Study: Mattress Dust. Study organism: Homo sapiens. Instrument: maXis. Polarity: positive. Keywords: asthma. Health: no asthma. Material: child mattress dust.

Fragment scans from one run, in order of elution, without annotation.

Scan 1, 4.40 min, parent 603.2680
peak_list = {209.0460: 0.045, 227.0567: 0.405, 228.0596: 0.048, 245.0675: 0.645, 246.0713: 0.081, 263.0779: 0.338, 264.0813: 0.041, 415.1628: 1.000, 416.1655: 0.209, 417.1671: 0.045, 433.1761: 0.036}

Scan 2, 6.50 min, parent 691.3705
peak_list = {365.1598: 0.508, 366.1631: 0.110, 367.1816: 0.040, 383.1712: 1.000, 384.1719: 0.226, 385.1744: 0.070, 691.3675: 0.110}

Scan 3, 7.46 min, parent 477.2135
peak_list = {405.1608: 0.024, 433.1532: 0.050, 447.1542: 0.024, 477.2147: 1.000}

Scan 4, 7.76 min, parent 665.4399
peak_list = {347.2182: 0.047, 665.4408: 1.000}

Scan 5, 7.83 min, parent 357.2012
peak_list = {133.1085: 0.185, 145.0984: 0.236, 146.0331: 0.175, 191.1012: 0.280, 211.1449: 0.234, 253.1916: 0.398, 254.1460: 0.185, 254.1900: 0.329, 271.1960: 0.248, 282.2726: 0.789, 283.2785: 0.180, 296.2895: 0.627, 312.2298: 0.409, 329.1661: 0.797, 330.1715: 0.299, 357.2021: 1.000}

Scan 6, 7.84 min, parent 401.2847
peak_list = {282.2759: 0.026, 296.2921: 0.435, 297.2960: 0.127, 298.2952: 0.028, 401.2845: 1.000}

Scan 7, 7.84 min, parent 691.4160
peak_list = {191.1020: 0.074, 274.2158: 0.033, 286.1537: 0.033, 302.2176: 0.063, 329.1684: 0.146, 357.1443: 0.077, 357.2002: 1.000, 358.2070: 0.237, 359.2086: 0.059}

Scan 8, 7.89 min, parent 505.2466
peak_list = {461.1828: 0.102, 503.3519: 0.094, 505.2448: 1.000}

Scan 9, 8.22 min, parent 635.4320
peak_list = {339.1586: 0.041, 635.4325: 1.000}

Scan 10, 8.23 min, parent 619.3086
peak_list = {280.2606: 0.028, 499.3566: 0.100, 617.3738: 0.029, 619.3085: 1.000}

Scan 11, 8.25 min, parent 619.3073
peak_list = {499.3616: 0.116, 500.3636: 0.048, 619.3069: 1.000}

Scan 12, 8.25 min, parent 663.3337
peak_list = {543.3828: 0.054, 563.4048: 0.038, 663.3334: 1.000}
